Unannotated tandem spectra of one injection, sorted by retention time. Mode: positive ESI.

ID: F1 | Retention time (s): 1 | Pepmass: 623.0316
# Ion m/z	Height
393.9697	234
413.9756	165
415.9725	157
455.9869	203
475.9935	239
477.9897	418
540.0065	999
541.0094	137
558.0168	370
623.0320	937

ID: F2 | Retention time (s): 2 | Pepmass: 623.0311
# Ion m/z	Height
331.9520	135
393.9712	237
413.9749	141
415.9713	169
455.9861	202
475.9919	229
477.9881	431
540.0058	999
558.0175	413
623.0305	951

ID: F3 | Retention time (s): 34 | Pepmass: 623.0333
# Ion m/z	Height
393.9714	244
413.9763	164
415.9710	133
455.9872	198
475.9955	235
477.9892	400
540.0061	999
541.0092	130
558.0181	321
623.0318	969

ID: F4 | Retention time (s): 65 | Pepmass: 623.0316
# Ion m/z	Height
331.9544	156
393.9693	213
413.9783	162
415.9721	171
455.9871	228
475.9928	230
477.9888	409
540.0067	999
558.0181	316
623.0318	967

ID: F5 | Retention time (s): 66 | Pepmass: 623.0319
# Ion m/z	Height
393.9700	238
413.9759	152
415.9722	130
455.9867	209
475.9928	240
477.9896	416
540.0065	998
541.0059	115
558.0186	338
623.0324	999

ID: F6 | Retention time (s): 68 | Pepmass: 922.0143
# Ion m/z	Height
121.0303	65
189.0482	50
260.9886	55
264.0291	51
300.9664	51
303.0042	50
789.9959	57
922.0090	999

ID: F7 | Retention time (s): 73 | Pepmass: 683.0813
# Ion m/z	Height
174.9881	32
299.0417	35
539.9893	97
558.0012	44
621.8759	34
622.0262	999
622.9047	50
623.0078	149
623.0366	153
624.0313	33

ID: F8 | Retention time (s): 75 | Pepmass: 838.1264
# Ion m/z	Height
144.0790	348
145.0848	56
152.0528	24
217.0466	27
217.0974	390
218.1052	32
540.0134	31
622.0306	999
622.9568	31
623.0327	219

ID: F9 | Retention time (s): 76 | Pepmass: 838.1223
# Ion m/z	Height
144.0795	257
145.0789	26
217.0959	312
218.1033	26
540.0060	49
621.8577	31
622.0286	999
623.0356	140
624.0370	24

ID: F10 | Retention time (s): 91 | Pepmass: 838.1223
# Ion m/z	Height
144.0799	208
145.0849	43
217.0971	320
218.0999	48
540.0121	33
622.0287	999
622.9348	21
623.0353	150
644.0095	22

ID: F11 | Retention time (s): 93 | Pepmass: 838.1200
# Ion m/z	Height
144.0808	293
171.0945	27
217.0958	256
218.0999	45
622.0300	999
623.0276	122
624.0311	28

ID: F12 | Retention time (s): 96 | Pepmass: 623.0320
# Ion m/z	Height
331.9530	141
393.9698	246
413.9765	160
415.9700	141
455.9874	218
475.9915	238
477.9891	394
540.0061	999
558.0166	307
623.0324	894

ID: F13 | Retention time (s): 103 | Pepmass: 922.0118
# Ion m/z	Height
327.2190	47
365.2777	51
407.0384	55
622.0312	55
651.0372	48
677.9921	62
789.9955	48
922.0164	999

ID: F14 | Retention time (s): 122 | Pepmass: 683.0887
# Ion m/z	Height
397.0497	32
398.1262	38
539.9952	38
602.0279	33
621.8007	37
621.8562	57
621.9284	104
622.0312	999
623.0377	149

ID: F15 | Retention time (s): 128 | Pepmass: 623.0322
# Ion m/z	Height
331.9537	144
393.9706	233
413.9763	165
455.9872	206
475.9924	266
477.9876	421
540.0072	999
541.0103	147
558.0183	365
623.0330	885

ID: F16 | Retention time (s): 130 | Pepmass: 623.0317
# Ion m/z	Height
393.9693	262
413.9751	167
415.9726	167
455.9857	185
475.9948	252
477.9893	383
540.0056	999
541.0101	120
558.0166	369
623.0322	976

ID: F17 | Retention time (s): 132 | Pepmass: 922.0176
# Ion m/z	Height
112.0810	51
549.0237	54
789.9888	119
922.0200	999

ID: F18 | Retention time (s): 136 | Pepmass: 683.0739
# Ion m/z	Height
169.1336	37
231.0770	37
285.9943	35
368.0805	43
477.9785	45
508.9404	45
540.0178	50
622.0309	999
623.0101	158
623.0322	173

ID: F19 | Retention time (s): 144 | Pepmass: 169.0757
# Ion m/z	Height
115.0228	37
115.0523	75
140.0520	30
141.0562	47
142.0604	89
169.0737	999

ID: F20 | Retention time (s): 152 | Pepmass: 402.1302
# Ion m/z	Height
125.0141	630
127.0142	213
131.0356	113
141.0120	539
163.0295	85
191.0623	784
193.0568	183
209.0734	999
210.0709	114
211.0698	451

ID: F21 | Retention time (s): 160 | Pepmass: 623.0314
# Ion m/z	Height
331.9528	131
393.9675	201
413.9780	154
415.9722	143
455.9838	206
475.9906	252
477.9871	392
540.0065	999
558.0172	328
623.0314	938

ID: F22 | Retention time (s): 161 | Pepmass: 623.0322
# Ion m/z	Height
393.9693	215
413.9775	151
415.9720	150
455.9902	218
475.9953	247
477.9892	400
540.0065	963
541.0078	144
558.0168	365
623.0321	999

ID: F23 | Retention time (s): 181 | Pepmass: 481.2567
# Ion m/z	Height
102.0481	137
169.1265	65
177.0069	58
192.0378	61
225.0241	59
243.1071	70
256.0941	96
269.0985	100
285.1202	59
481.2607	999

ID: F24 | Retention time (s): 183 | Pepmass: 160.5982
# Ion m/z	Height
95.0583	690
114.1251	886
135.0470	803
138.0017	999
151.0224	979

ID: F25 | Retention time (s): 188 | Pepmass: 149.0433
# Ion m/z	Height
114.9940	663
115.9961	728
119.0700	868
120.0783	784
134.0087	999

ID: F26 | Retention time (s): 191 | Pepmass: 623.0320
# Ion m/z	Height
393.9698	260
413.9774	163
415.9703	145
455.9864	208
475.9921	234
477.9892	412
540.0061	999
541.0071	135
558.0186	337
623.0313	921

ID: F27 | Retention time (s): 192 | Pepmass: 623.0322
# Ion m/z	Height
393.9699	254
413.9778	159
415.9716	155
455.9875	213
475.9921	259
477.9889	432
540.0046	999
541.0092	147
558.0176	351
623.0314	998

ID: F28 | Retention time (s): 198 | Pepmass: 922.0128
# Ion m/z	Height
117.0565	57
157.0798	51
158.0364	59
159.1136	57
301.0769	79
493.2569	70
622.0225	64
789.9767	139
905.0676	67
922.0166	999

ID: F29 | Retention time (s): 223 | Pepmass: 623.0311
# Ion m/z	Height
393.9703	222
413.9757	140
415.9680	140
455.9882	189
475.9958	243
477.9900	407
540.0059	999
541.0057	122
558.0180	361
623.0316	919

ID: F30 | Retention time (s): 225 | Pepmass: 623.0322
# Ion m/z	Height
331.9524	152
393.9692	270
413.9770	168
415.9737	146
455.9863	200
475.9948	239
477.9897	379
540.0061	999
558.0152	372
623.0300	971

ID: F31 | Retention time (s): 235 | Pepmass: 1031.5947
# Ion m/z	Height
126.0169	67
382.2034	70
462.1965	109
462.2672	999
463.2739	321
464.2652	100
480.2831	98
498.2786	91
520.2818	65
560.2471	81

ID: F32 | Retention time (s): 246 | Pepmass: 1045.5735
# Ion m/z	Height
224.0623	166
462.2520	111
478.2594	999
479.2649	356
480.2604	140
496.2714	243
497.2640	143
514.2805	390
532.2850	322
576.2637	97

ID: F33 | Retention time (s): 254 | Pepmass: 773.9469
# Ion m/z	Height
337.2513	53
462.2654	216
463.2701	65
480.2757	999
481.2798	294
482.2770	87
498.2868	148
499.2890	46
516.2957	93
517.2986	34

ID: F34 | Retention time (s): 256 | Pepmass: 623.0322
# Ion m/z	Height
393.9697	214
413.9778	144
415.9724	130
455.9882	210
475.9931	218
477.9883	379
540.0057	999
541.0101	117
558.0169	329
623.0317	930

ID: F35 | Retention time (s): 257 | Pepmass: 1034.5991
# Ion m/z	Height
337.2515	66
462.2654	316
463.2700	110
480.2762	999
481.2794	319
482.2773	101
498.2861	204
499.2896	60
516.2972	176
517.2995	55

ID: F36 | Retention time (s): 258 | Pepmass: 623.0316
# Ion m/z	Height
393.9705	228
413.9761	144
415.9730	130
455.9890	206
475.9931	214
477.9888	367
540.0058	999
541.0092	115
558.0162	299
623.0314	978

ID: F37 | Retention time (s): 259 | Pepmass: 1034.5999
# Ion m/z	Height
337.2521	56
462.2658	242
463.2700	77
480.2762	999
481.2795	313
482.2776	94
498.2871	166
499.2902	57
516.2972	133
517.3013	44

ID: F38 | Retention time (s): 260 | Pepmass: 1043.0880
# Ion m/z	Height
462.2633	139
480.2772	999
481.2794	340
482.2747	93
498.2865	490
499.2929	161
516.2967	500
517.3014	180
538.2773	985
539.2809	318

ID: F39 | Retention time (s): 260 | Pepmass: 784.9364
# Ion m/z	Height
462.2676	225
480.2788	999
481.2776	330
498.2906	133
502.2632	133
516.3007	95
520.2728	289
521.2734	99
538.2800	927
539.2851	268

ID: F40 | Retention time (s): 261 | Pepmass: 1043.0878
# Ion m/z	Height
462.2722	106
480.2757	999
481.2818	292
498.2840	443
499.2932	149
516.2992	437
517.3016	116
520.2720	108
538.2817	839
539.2862	273

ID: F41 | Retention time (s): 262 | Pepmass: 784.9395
# Ion m/z	Height
462.2660	206
480.2770	999
481.2816	275
482.2815	97
498.2901	138
502.2515	152
520.2670	318
521.2758	99
538.2805	934
539.2884	266

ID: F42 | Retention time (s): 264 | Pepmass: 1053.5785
# Ion m/z	Height
462.2706	72
480.2766	302
481.2859	160
482.2794	64
502.2588	223
520.2711	361
521.2753	122
538.2797	999
539.2778	355
540.2770	97

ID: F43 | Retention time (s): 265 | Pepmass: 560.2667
# Ion m/z	Height
148.0076	29
169.9895	45
173.1280	30
189.1707	28
199.1444	36
212.1551	31
462.2399	33
504.3080	30
558.2612	28
560.2596	999

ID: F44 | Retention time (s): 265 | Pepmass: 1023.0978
# Ion m/z	Height
480.2739	999
481.2845	255
482.2788	131
498.2801	457
499.2702	138
516.2943	284
517.2899	123
520.2831	172
521.2778	145
538.2877	282

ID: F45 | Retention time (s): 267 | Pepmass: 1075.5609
# Ion m/z	Height
480.2829	211
502.2540	86
520.2662	155
522.2863	59
538.2855	254
539.2890	120
540.2836	82
560.2642	999
561.2673	321
562.2670	202

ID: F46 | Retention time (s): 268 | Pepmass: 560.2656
# Ion m/z	Height
120.0652	20
169.9895	36
199.1503	31
255.2074	33
353.2227	20
434.2871	23
450.2013	22
542.2500	20
558.2376	49
560.2624	999

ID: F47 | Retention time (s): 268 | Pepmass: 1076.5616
# Ion m/z	Height
480.2412	145
480.2865	145
520.2496	144
520.2890	115
538.2849	310
542.2336	123
560.2632	999
561.2143	131
561.2725	273
563.2714	92

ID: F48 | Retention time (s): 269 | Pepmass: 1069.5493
# Ion m/z	Height
363.3044	160
461.2531	144
462.2726	151
480.2766	427
502.2498	181
520.2691	508
521.2566	155
538.2857	999
539.2833	228
560.2720	360

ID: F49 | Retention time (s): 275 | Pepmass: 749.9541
# Ion m/z	Height
201.1633	20
339.2653	37
464.2811	999
465.2839	307
466.2830	92
482.2926	117
483.2953	34

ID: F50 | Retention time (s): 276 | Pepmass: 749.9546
# Ion m/z	Height
201.1646	21
339.2696	37
464.2816	999
465.2856	321
466.2833	95
482.2906	119
483.2959	38

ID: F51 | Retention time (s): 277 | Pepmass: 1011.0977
# Ion m/z	Height
464.2809	999
465.2851	310
466.2865	79
482.2921	401
483.2943	160
500.3029	129
504.2763	106
522.2855	752
523.2888	215
524.2877	71

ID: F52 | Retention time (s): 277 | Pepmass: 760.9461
# Ion m/z	Height
464.2791	999
465.2877	321
466.2867	117
482.2936	146
486.2612	210
487.2714	80
504.2734	294
505.2758	94
522.2836	563
523.2904	185

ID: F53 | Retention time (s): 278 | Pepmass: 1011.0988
# Ion m/z	Height
464.2817	999
465.2831	300
466.2831	98
482.2931	393
483.2970	132
500.3034	161
504.2747	92
522.2852	783
523.2896	257
999.6064	70

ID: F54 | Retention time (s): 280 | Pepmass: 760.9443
# Ion m/z	Height
464.2812	999
465.2827	300
466.2801	91
482.2914	128
486.2649	245
487.2595	77
504.2758	314
505.2750	77
522.2849	566
523.2880	188

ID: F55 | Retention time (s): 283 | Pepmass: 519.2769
# Ion m/z	Height
126.0220	61
148.0031	653
201.1667	105
339.2670	74
464.2833	360
465.2848	133
486.2625	999
487.2701	70
502.2328	212
504.2714	264

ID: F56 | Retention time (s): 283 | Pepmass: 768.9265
# Ion m/z	Height
201.1628	65
464.2806	999
465.2861	351
466.2795	110
482.2953	134
486.2554	153
502.2305	80
504.2840	151
522.2868	367
523.2883	131

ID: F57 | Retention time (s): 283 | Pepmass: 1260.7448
# Ion m/z	Height
464.2818	999
465.2873	356
482.2917	684
500.2986	452
522.2891	808
523.2922	302
999.6073	339
1000.6079	262
1021.5943	311
1022.5906	251

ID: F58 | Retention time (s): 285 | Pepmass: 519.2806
# Ion m/z	Height
148.0036	598
201.1617	78
208.0638	81
339.2668	69
464.2812	321
465.2797	77
486.2616	999
487.2616	97
502.2346	145
504.2754	238

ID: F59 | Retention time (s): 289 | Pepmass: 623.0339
# Ion m/z	Height
331.9544	132
393.9708	253
413.9768	146
415.9720	153
455.9871	215
475.9929	216
477.9905	398
540.0070	999
558.0167	322
623.0319	798

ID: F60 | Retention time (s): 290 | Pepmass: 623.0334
# Ion m/z	Height
331.9522	146
393.9703	259
413.9754	149
415.9736	151
455.9873	207
475.9954	228
477.9902	425
540.0065	999
558.0179	378
623.0321	881

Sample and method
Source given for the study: animalia
Mass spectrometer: maXis
Preparation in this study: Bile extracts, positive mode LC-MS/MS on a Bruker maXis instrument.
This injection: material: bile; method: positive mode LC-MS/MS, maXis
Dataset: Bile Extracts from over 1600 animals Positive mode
